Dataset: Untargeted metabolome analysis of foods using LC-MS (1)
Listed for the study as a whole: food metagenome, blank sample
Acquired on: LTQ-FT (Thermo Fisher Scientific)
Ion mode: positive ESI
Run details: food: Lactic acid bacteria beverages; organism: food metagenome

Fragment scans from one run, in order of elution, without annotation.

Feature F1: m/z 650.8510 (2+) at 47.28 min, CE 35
1073.5731   7, 1072.5818   66, 1071.6836   63, 1002.5620   14, 1001.5432   11, 840.5394   7, 839.5200   78, 838.4621   87, 742.4340   5, 741.5024   8, 709.3577   4, 708.3830   61, 707.3948   100, 595.3588   44, 594.3951   90, 560.4098   5, 464.1843   14, 463.1439   51, 435.2955   12, 418.2269   4, 300.1008   10, 230.1248   13

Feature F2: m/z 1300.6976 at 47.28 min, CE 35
1284.6992   22, 1283.6516   46, 1282.7675   14, 1168.6475   9, 1101.4556   4, 1100.5588   10, 1072.6426   43, 1071.5557   100, 1053.6539   6, 1043.5425   4, 1002.6296   15, 1001.4930   43, 984.4080   5, 861.3922   5, 839.6008   25, 838.4520   77, 821.5992   10, 741.4746   6, 609.4019   10, 595.4448   15, 594.3754   85, 577.3604   11

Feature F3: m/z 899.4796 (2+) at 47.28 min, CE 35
1782.4281   100, 1689.0643   8, 1670.1005   10, 1654.7421   7, 1533.9425   17, 1289.6266   26, 1073.7708   53, 1027.4441   17, 882.7117   18, 881.4985   11, 867.1328   13, 821.6965   8, 814.5376   10, 786.0062   24, 781.4360   13, 725.5458   15, 707.6337   59, 669.3625   14, 535.0172   14, 491.3977   20, 413.3081   30, 371.8878   15

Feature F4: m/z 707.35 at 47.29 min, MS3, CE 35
689.3598   100, 679.4797   20, 662.5823   2, 661.4075   9, 608.3383   12, 565.3004   7, 548.3976   3, 547.1651   4, 544.4462   12, 542.3774   5, 541.7518   2, 526.1714   3, 507.2382   6, 445.3160   24, 427.5856   3, 416.9748   2, 408.1782   4, 384.1932   2, 314.3647   2, 281.9900   2

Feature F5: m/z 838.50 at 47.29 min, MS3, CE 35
821.3818   33, 706.5856   4, 609.4418   32, 594.3524   100, 581.3451   4, 577.3597   19, 462.5184   2, 440.1633   3, 365.2458   11, 337.1737   5

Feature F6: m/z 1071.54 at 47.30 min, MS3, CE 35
1053.5186   100, 1043.5652   82, 972.3344   13, 956.7030   7, 929.4885   12, 917.6024   6, 908.4926   12, 890.4105   6, 871.4597   7, 827.4484   45, 809.6686   12, 804.3666   6, 799.5277   7, 791.5150   15, 772.4711   8, 766.4839   8, 689.4240   11, 664.3916   21, 609.4615   17, 547.3833   9, 445.2991   7, 365.3329   15

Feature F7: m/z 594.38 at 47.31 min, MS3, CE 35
577.4772   59, 576.3475   5, 480.2063   5, 462.3230   4, 440.2374   10, 434.3652   3, 365.2276   100, 337.2909   48, 251.9900   6, 230.2073   6, 183.1585   3

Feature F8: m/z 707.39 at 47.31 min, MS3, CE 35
689.4459   100, 679.3556   24, 662.4954   5, 661.1514   5, 644.1629   2, 608.3243   6, 594.5368   2, 592.3507   2, 590.2209   4, 565.3405   6, 548.2450   4, 547.1860   5, 544.3243   14, 542.2557   4, 526.1589   4, 445.1843   16, 427.3854   4, 408.1786   3, 380.2460   3, 332.2704   3, 282.0219   3, 217.1025   2

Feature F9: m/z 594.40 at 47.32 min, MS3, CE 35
577.4434   100, 462.4701   4, 440.2743   2, 365.2938   87, 337.3201   58, 252.1823   9, 240.0625   2, 230.1668   2, 183.2805   3

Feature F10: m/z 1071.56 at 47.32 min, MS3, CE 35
1053.5281   100, 1043.5518   86, 972.7249   13, 929.5411   11, 908.6626   8, 871.4836   8, 861.5276   9, 827.4480   54, 809.5229   20, 799.4928   6, 791.5820   7, 772.4724   11, 754.6702   7, 689.3992   5, 673.3087   6, 664.5292   25, 609.3594   32, 608.3787   5, 581.6747   11, 565.4024   5, 445.2017   6, 365.1541   11

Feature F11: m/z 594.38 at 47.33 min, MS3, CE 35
577.4726   76, 462.3649   10, 440.1049   6, 434.1718   2, 365.3082   100, 337.2297   52, 251.6131   3, 230.0827   11, 182.8985   2

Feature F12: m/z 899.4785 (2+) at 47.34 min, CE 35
1786.5751   3, 1762.3635   2, 1673.8070   3, 1669.2385   2, 1307.7881   6, 1271.9813   2, 1172.6974   6, 1073.6573   100, 1009.7065   3, 882.0342   4, 725.3154   29, 708.2111   4, 707.5134   37, 690.6342   2, 608.3057   2, 496.4051   2, 491.2091   8, 441.4730   3, 419.3536   3

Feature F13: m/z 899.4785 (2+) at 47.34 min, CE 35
1307.7456   4, 1271.7418   3, 1179.7780   3, 1172.5129   7, 1074.7017   3, 1073.5760   100, 725.4324   47, 708.4401   2, 707.4501   32, 626.4658   3, 608.4722   2, 491.2498   2

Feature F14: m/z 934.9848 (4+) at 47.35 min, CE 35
1998.0320   4, 1996.1375   6, 1994.6886   3, 1992.1593   3, 1990.9940   3, 1988.0814   4, 1987.3640   2, 1984.7551   15, 1982.9250   2, 1977.2474   15, 1974.4698   4, 1970.7968   2, 1940.2190   9, 1936.1804   3, 1901.1788   2, 1882.4095   6, 1134.4056   3, 1133.1687   100, 1084.2552   6, 1040.5417   4, 909.2912   2, 341.2152   4

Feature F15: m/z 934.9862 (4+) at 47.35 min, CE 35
1996.2092   6, 1991.0594   13, 1989.6293   4, 1984.2234   10, 1981.4855   23, 1979.6091   18, 1977.2638   9, 1975.7196   7, 1969.9137   3, 1968.9261   8, 1952.4103   27, 1934.9685   9, 1931.4631   4, 1929.1897   11, 1922.3339   4, 1920.1058   5, 1891.6965   4, 1873.3748   4, 1165.3801   3, 1133.0579   100, 1084.0259   6, 341.2570   3

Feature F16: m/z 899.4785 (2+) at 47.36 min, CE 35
1633.4069   2, 1308.7594   4, 1307.7948   4, 1173.6179   4, 1172.6232   7, 1074.6333   69, 1073.5562   100, 726.4033   19, 725.4277   57, 708.5002   17, 707.4620   42, 626.4318   4, 619.3309   3, 608.4905   4, 491.3447   4

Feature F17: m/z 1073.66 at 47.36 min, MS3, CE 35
1009.8639   31, 908.8579   17, 659.6189   100

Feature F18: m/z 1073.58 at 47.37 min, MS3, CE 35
1055.4727   8, 1009.6536   100, 908.5592   22, 891.6818   3, 809.4888   7, 714.4420   2, 583.3947   15, 491.2424   5, 455.3513   2, 427.2496   3

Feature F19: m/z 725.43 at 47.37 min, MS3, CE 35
708.4359   4, 707.4700   100, 690.1412   3, 626.6327   2, 624.4278   5, 496.4251   10, 478.3357   4, 430.3149   6, 397.5993   4, 394.9778   4

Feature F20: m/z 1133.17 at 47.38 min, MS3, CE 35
1121.3546   11, 1100.2677   8, 1096.0447   7, 1094.9723   12, 1089.9359   12, 1085.6190   8, 1084.1448   100, 1078.0203   12, 1076.7745   13, 1074.6946   8, 1063.1884   41, 1057.3438   8, 1040.3530   10, 1034.8650   7, 1034.1793   8, 1031.4816   9, 1025.9780   16, 1020.7025   7, 958.1195   9, 952.5935   6, 847.6423   10, 821.5027   11

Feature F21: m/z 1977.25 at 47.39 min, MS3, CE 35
1974.6919   100, 1973.7576   52, 1973.0325   25, 1972.1809   8, 1968.3794   16, 1967.0940   8, 1964.1267   8, 1959.3943   6, 1946.3904   6, 1944.7083   11, 1943.7520   11, 1940.8013   11, 1940.0544   8, 1935.3718   7, 1929.5222   7, 1923.9663   91, 1918.9448   9, 1913.1636   10, 1893.3599   6, 1811.4573   7, 1799.5552   6, 1666.5071   6

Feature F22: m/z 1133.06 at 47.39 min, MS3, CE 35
1095.3766   100, 1060.3794   10, 1020.9497   10, 826.3711   10, 789.0574   22

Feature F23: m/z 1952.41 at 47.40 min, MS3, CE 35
1950.7705   11, 1950.1147   3, 1948.4915   3, 1946.6135   2, 1945.6179   3, 1944.6196   75, 1943.2788   5, 1942.2559   25, 1938.2705   20, 1936.6145   3, 1933.0635   100, 1931.2063   3, 1919.5930   2, 1915.6960   5, 1904.6365   3, 1903.3870   3, 1836.9141   3

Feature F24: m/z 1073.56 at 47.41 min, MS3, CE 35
1056.7202   3, 1055.6268   10, 1028.0615   3, 1026.3933   2, 1009.5909   100, 976.5883   3, 912.7196   6, 909.0354   3, 908.4070   16, 890.4130   6, 880.8490   2, 878.6689   8, 809.7999   4, 621.6024   3, 596.8002   3, 583.3661   25, 521.1448   2, 491.3206   10, 486.5153   2, 472.2357   3, 468.5578   5, 314.1230   3

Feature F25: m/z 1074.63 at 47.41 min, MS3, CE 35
1056.6746   10, 1010.5894   100, 991.2712   3, 910.2080   3, 909.5134   36, 908.4784   10, 881.6541   5, 880.7017   3, 810.6964   7, 809.6340   6, 747.5991   2, 680.8420   2, 584.4271   19, 583.4255   21, 567.4536   4, 566.3877   2, 538.3315   3, 491.4280   7, 455.6325   2, 453.5745   4, 427.2325   2

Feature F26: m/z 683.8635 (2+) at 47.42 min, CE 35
1072.6161   26, 1054.7780   3, 959.4531   9, 812.5876   4, 754.4476   2, 741.5315   3, 626.3195   2, 613.4557   3, 594.2225   3, 593.3898   100, 584.5052   8, 579.2912   6, 555.4837   9, 536.8073   29, 527.8697   7, 480.3522   2

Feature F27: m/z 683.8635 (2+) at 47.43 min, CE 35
1073.6274   7, 1072.6476   18, 959.5443   8, 812.5425   4, 741.6025   3, 593.5425   100, 584.5883   7, 580.0195   2, 579.3770   4, 555.5726   9, 536.9735   24, 528.0257   8, 480.4662   3, 295.1714   2

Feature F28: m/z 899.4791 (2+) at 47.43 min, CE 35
1721.6090   17, 1671.1140   2, 1468.1351   3, 1307.8385   4, 1172.6565   6, 1073.5754   100, 1009.7825   2, 981.3605   3, 725.4205   43, 707.4498   34, 619.3705   2

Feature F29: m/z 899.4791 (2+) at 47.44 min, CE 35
1467.8900   2, 1307.8356   5, 1271.5638   2, 1179.6567   2, 1172.5200   7, 1073.5435   100, 725.4366   49, 707.4385   35, 626.4357   3, 491.3473   3

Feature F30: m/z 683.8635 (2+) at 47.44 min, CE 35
1074.5852   4, 1073.6650   15, 1072.6299   20, 960.6709   5, 959.5227   9, 813.4799   4, 812.4914   5, 741.5673   3, 613.4362   3, 594.0192   86, 593.3989   100, 585.4334   2, 584.6805   11, 579.6163   10, 556.1002   7, 555.3812   7, 537.8932   5, 537.0902   39, 528.9693   2, 528.1324   12, 480.4830   3, 295.2398   3

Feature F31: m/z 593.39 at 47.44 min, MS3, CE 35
584.4100   46, 579.4228   67, 575.8680   6, 570.7587   9, 557.9066   7, 555.5250   70, 537.9995   13, 536.9232   45, 529.3461   23, 527.9548   100, 522.8753   4, 519.8891   8, 518.8802   12, 515.5301   5, 510.5119   6, 504.8299   12, 488.4098   3, 484.3266   6, 482.2539   4, 472.9503   5, 470.3438   17, 339.3556   6

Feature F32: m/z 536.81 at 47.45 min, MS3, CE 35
527.9600   100, 522.8887   74, 519.2418   5, 514.3788   28, 501.4483   4, 498.9095   88, 492.7370   6, 481.3154   9, 480.4037   17, 475.6259   4, 473.0684   3, 472.4386   8, 471.4510   95, 469.4180   4, 463.3906   29, 462.3965   16, 457.3307   4, 453.7526   10, 448.3121   15, 416.2189   4, 413.9413   16, 405.3442   5

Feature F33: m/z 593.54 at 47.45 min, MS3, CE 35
584.4839   68, 579.5288   94, 575.8251   9, 571.1386   17, 570.4407   13, 558.0099   9, 555.7011   100, 538.0461   15, 536.8586   73, 529.3423   11, 528.4775   47, 527.8517   90, 519.9490   12, 518.9316   20, 515.2732   8, 504.9898   26, 493.9650   5, 480.4232   7, 479.6309   7, 473.3758   6, 472.7230   9, 470.4548   50

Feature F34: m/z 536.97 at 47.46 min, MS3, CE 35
529.0013   9, 528.0613   51, 523.5126   25, 522.8954   100, 514.5776   50, 505.2974   8, 498.9980   78, 488.4741   11, 481.7253   10, 480.9002   19, 480.2841   26, 479.3192   8, 473.5612   7, 472.6547   12, 471.5626   59, 462.6566   26, 458.9178   12, 449.0007   10, 448.3260   14, 416.5507   12, 413.9687   20, 397.9666   16

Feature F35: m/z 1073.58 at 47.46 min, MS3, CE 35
1009.6670   42, 908.4646   100, 879.5438   9, 809.5535   13, 461.1817   9

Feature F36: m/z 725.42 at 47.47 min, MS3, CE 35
707.5344   100, 689.4407   16, 597.5637   5, 579.6557   4, 561.2655   10, 551.4777   2, 501.1887   4, 496.7770   4, 494.2664   8, 468.1578   7, 367.2566   18, 331.2062   4

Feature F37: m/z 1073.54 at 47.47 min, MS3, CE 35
1055.7272   8, 1009.6196   100, 908.5366   31, 880.5364   4, 879.4614   3, 809.4879   4, 583.5062   19, 566.4536   4, 491.0165   7, 453.2282   2

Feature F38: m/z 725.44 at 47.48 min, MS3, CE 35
708.5947   8, 707.5339   100, 697.3396   3, 690.3542   9, 689.2058   2, 681.5025   2, 624.3643   3, 606.6166   2, 529.2828   2, 496.2953   9, 478.4724   5, 397.0239   3

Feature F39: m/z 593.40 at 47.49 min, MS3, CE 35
584.5638   45, 579.6924   67, 575.8581   10, 570.9678   14, 558.4331   7, 557.7867   10, 555.5806   100, 537.0246   67, 536.3100   6, 529.8239   8, 529.1835   16, 528.0085   100, 519.9136   7, 519.0320   14, 515.6052   10, 510.3824   8, 504.8948   13, 480.3645   15, 472.9100   15, 470.4073   37, 455.0775   8, 339.3087   9

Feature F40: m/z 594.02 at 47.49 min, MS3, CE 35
584.6302   73, 580.0591   33, 579.3461   54, 576.3747   6, 571.5703   11, 570.8724   9, 557.7535   6, 555.6485   100, 537.9876   10, 537.0505   89, 529.5178   15, 528.5059   58, 527.9018   74, 519.9833   11, 519.0099   18, 515.9843   6, 515.3447   7, 504.9768   30, 484.4439   8, 473.0161   8, 471.1246   8, 470.3349   18

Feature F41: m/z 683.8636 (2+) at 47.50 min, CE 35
1185.7869   3, 1072.6653   23, 1054.6052   2, 959.4921   10, 812.4605   5, 754.4449   2, 741.5150   3, 665.9638   2, 613.4974   3, 593.3571   100, 584.6783   5, 579.4196   8, 555.4606   7, 536.8281   27, 527.9474   8, 480.3312   2, 295.1740   2

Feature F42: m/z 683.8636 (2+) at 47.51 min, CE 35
1185.6927   2, 1073.7208   6, 1072.6279   18, 960.6005   3, 959.5002   10, 812.5069   5, 741.4584   3, 613.3491   2, 593.5211   100, 585.0482   3, 584.3433   4, 579.4078   4, 556.1111   3, 555.3975   4, 537.4259   10, 536.8035   16, 528.1187   8

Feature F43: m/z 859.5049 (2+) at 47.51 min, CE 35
1471.9099   11, 1470.7937   13, 1462.0498   12, 1461.0880   14, 1278.8563   11, 1277.8080   20, 1264.8143   13, 1261.7783   13, 1260.7926   26, 1152.7748   19, 1151.7864   44, 1094.7478   19, 959.6389   10, 898.7524   12, 850.8001   100, 801.1942   98, 792.6678   24, 792.0477   16, 744.7184   39, 735.8218   19, 731.2681   70, 567.3608   11

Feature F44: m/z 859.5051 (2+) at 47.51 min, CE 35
1470.8978   22, 1461.0266   18, 1277.7529   25, 1264.8230   14, 1260.7909   38, 1151.7708   65, 1094.7803   34, 1034.6726   14, 976.5727   15, 959.6306   11, 898.6917   14, 850.6293   100, 801.0605   92, 792.2009   34, 744.5730   30, 742.5342   10, 735.6891   23, 731.0063   74, 672.5177   12, 550.3179   9, 441.4455   11, 437.2848   7

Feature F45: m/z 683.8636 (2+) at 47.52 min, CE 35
1074.6271   3, 1073.6282   12, 1072.6134   13, 960.5615   3, 959.5838   5, 812.5042   4, 741.5499   2, 675.0091   2, 594.4550   9, 593.6112   100, 585.4572   2, 584.6003   7, 580.0364   4, 579.3787   3, 555.6411   8, 537.4597   14, 536.8374   16, 528.1143   7, 480.4604   2, 295.1756   2

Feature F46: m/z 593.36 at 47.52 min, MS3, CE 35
584.3617   57, 579.3860   75, 575.8207   11, 570.7763   15, 557.8199   5, 555.4789   89, 548.7029   5, 536.9584   73, 529.2976   28, 527.9355   100, 519.9691   16, 518.9837   15, 515.4453   9, 510.8983   8, 505.7641   4, 504.8481   21, 480.1179   4, 470.4625   28, 458.8511   4, 440.8207   3, 344.0704   4, 339.1436   7

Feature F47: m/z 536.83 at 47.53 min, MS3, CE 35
528.5176   8, 527.8557   58, 522.8940   62, 513.9659   9, 507.3057   5, 501.3849   4, 498.9926   100, 488.6768   4, 481.4007   10, 480.2273   43, 472.7968   4, 471.4062   82, 466.2795   7, 463.5653   6, 458.7896   14, 457.3086   4, 448.3235   17, 440.0225   7, 423.4223   4, 416.2937   4, 413.9034   26, 406.8840   4

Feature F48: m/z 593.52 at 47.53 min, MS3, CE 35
584.5611   57, 579.5084   81, 575.7332   13, 571.0082   10, 557.8732   9, 555.6187   79, 538.0070   7, 536.9871   60, 529.6012   15, 528.5084   21, 527.8849   100, 519.8549   20, 518.7945   24, 510.5461   17, 505.0011   24, 496.2363   6, 473.4205   6, 472.8148   9, 470.4966   26, 462.4041   7, 440.8346   10, 339.3394   6

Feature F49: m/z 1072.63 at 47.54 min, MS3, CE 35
1055.7175   5, 1044.7346   100, 1028.2228   6, 1027.4783   4, 1011.7034   2, 959.5563   10, 943.8021   3, 560.3259   3

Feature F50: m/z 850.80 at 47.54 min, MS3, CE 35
841.8429   41, 832.5645   6, 801.4396   26, 792.7446   23, 792.1084   100, 777.9410   15, 744.2238   15, 736.1462   32, 735.4998   54, 727.9351   9, 721.8051   12, 672.6551   5, 656.8702   4, 617.1112   4, 616.1501   6, 606.5736   16, 589.2694   5, 559.2405   6, 549.5166   14, 521.2948   8, 441.4305   5, 436.1330   14

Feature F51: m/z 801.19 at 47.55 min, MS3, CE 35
792.5429   34, 787.7194   49, 787.1107   100, 783.7224   21, 753.4169   13, 744.5338   22, 737.1245   19, 730.6517   23, 721.8094   14, 719.3229   27, 703.4329   34, 694.1779   18, 679.1707   15, 672.7161   40, 650.5610   38, 622.9894   16, 581.2310   19, 574.6437   17, 564.5652   17, 518.1753   21, 496.3740   18, 452.5063   21

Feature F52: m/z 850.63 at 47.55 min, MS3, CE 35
841.6240   43, 801.9352   7, 793.0246   5, 792.0877   100, 776.8724   4, 742.3416   3, 736.3851   5, 735.5713   58, 730.8073   25, 721.3395   18, 719.5809   7, 688.2136   3, 679.0933   24, 672.5333   8, 625.3807   3, 568.2309   8, 549.3782   25, 521.6219   11, 504.0442   3, 441.6102   6, 436.3199   21, 418.2443   3

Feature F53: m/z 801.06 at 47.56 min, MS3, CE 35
787.1490   100, 783.1597   14, 781.9259   15, 779.0656   29, 736.3035   10, 730.4567   13, 722.1049   25, 719.7003   11, 702.9647   43, 698.6851   15, 679.1207   17, 672.5272   29, 650.6147   26, 615.9135   19, 581.5720   18, 580.8485   10, 559.3373   19, 523.4455   10, 517.9166   26, 458.0208   11, 437.0621   10, 302.1574   12

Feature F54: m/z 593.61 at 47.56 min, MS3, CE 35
584.4852   32, 580.1201   9, 579.4352   55, 575.8073   9, 570.7617   14, 557.8529   8, 555.6234   64, 537.9062   5, 536.9162   64, 529.9402   5, 529.2191   14, 528.0731   100, 523.0239   4, 520.0173   6, 519.0498   14, 515.3351   6, 505.0152   17, 484.5714   3, 480.4066   6, 472.9763   3, 470.6110   20, 339.3885   4

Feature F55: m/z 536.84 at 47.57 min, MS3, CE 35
528.0152   91, 523.4864   33, 522.8516   70, 519.9111   14, 519.1923   14, 513.7698   10, 501.8054   9, 499.5305   44, 498.8840   66, 480.4515   51, 479.7280   17, 472.8453   26, 471.4846   100, 463.8199   18, 463.0326   24, 462.3262   20, 458.8885   22, 448.3312   32, 440.1495   11, 416.2487   13, 413.9284   23, 405.3439   9

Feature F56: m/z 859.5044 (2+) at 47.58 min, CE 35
1470.8214   27, 1460.9772   23, 1277.7772   29, 1264.8523   21, 1260.7222   52, 1151.7817   78, 1094.8101   37, 976.5586   12, 959.7437   10, 898.6430   21, 850.5897   86, 801.0552   100, 792.2759   39, 744.4792   37, 742.4367   15, 735.8893   22, 731.0062   84, 721.7275   10, 672.6552   12, 624.4132   11, 567.3456   12, 550.2369   12

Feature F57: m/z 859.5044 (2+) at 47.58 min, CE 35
1471.9281   12, 1470.8422   21, 1462.0062   11, 1460.9888   13, 1278.7385   14, 1277.7045   20, 1264.7692   11, 1261.8199   15, 1260.7015   34, 1152.8004   29, 1151.8142   43, 1094.7411   23, 898.6796   14, 850.7711   89, 801.2817   100, 792.2727   28, 744.7236   51, 735.8670   21, 731.1999   87, 672.7111   17, 550.1938   13, 437.0940   10

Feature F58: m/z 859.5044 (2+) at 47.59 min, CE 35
1470.8656   10, 1278.8025   9, 1277.7200   16, 1264.7942   10, 1261.7223   21, 1260.7465   23, 1152.8081   18, 1151.8022   35, 1094.7689   15, 976.4919   9, 898.6387   14, 851.7478   14, 850.8819   100, 802.1005   16, 801.2335   77, 792.6445   32, 744.8044   37, 736.0814   23, 731.6879   41, 730.9656   35, 672.6271   10, 437.0778   9

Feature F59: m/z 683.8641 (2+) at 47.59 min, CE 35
1185.8407   3, 1072.6406   26, 1054.6677   3, 959.6314   9, 812.4579   6, 741.4997   3, 613.5198   2, 609.4034   2, 594.0245   3, 593.3340   100, 584.9578   3, 584.3322   4, 579.3542   6, 555.3853   10, 536.8316   32, 527.9706   8, 480.3345   2, 295.2439   2

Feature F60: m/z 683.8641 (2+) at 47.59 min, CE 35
1073.6265   7, 1072.6541   16, 1054.7001   2, 960.6731   2, 959.6194   5, 812.5242   4, 741.5336   3, 593.5511   100, 584.5687   6, 580.0052   4, 579.3755   5, 555.5369   9, 537.0599   31, 528.6103   2, 527.8450   6, 480.3616   2, 295.1937   3

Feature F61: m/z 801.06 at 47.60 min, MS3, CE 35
792.0551   37, 787.0888   100, 781.7400   23, 772.4320   23, 752.4860   19, 736.6386   42, 735.6413   22, 724.2466   21, 719.6293   21, 715.9671   31, 711.8781   18, 707.6963   20, 693.8575   22, 681.6012   30, 671.4066   29, 668.4639   25, 654.3183   25, 609.9360   31, 581.4059   49, 566.6643   67, 563.3844   30, 471.2418   20

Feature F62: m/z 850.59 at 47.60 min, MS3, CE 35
843.6888   12, 841.5452   37, 802.6592   8, 801.0859   9, 792.0103   100, 778.0499   20, 735.6744   89, 731.7671   4, 719.8890   5, 678.9747   13, 658.4761   3, 630.3271   6, 616.0273   12, 606.4645   23, 597.1190   4, 578.4223   7, 549.3077   25, 521.2864   13, 471.0900   7, 441.2780   5, 436.5005   7, 239.9791   4

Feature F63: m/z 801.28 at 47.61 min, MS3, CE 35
792.2753   52, 787.1986   100, 781.7807   13, 777.4836   11, 751.5349   13, 744.3223   16, 742.6852   9, 736.7781   25, 735.6619   8, 728.7681   20, 711.5513   9, 702.8821   17, 688.9635   18, 679.1511   24, 673.1223   14, 668.5453   9, 650.4593   25, 639.0908   10, 581.4194   26, 532.5883   12, 437.0181   8, 351.7745   13
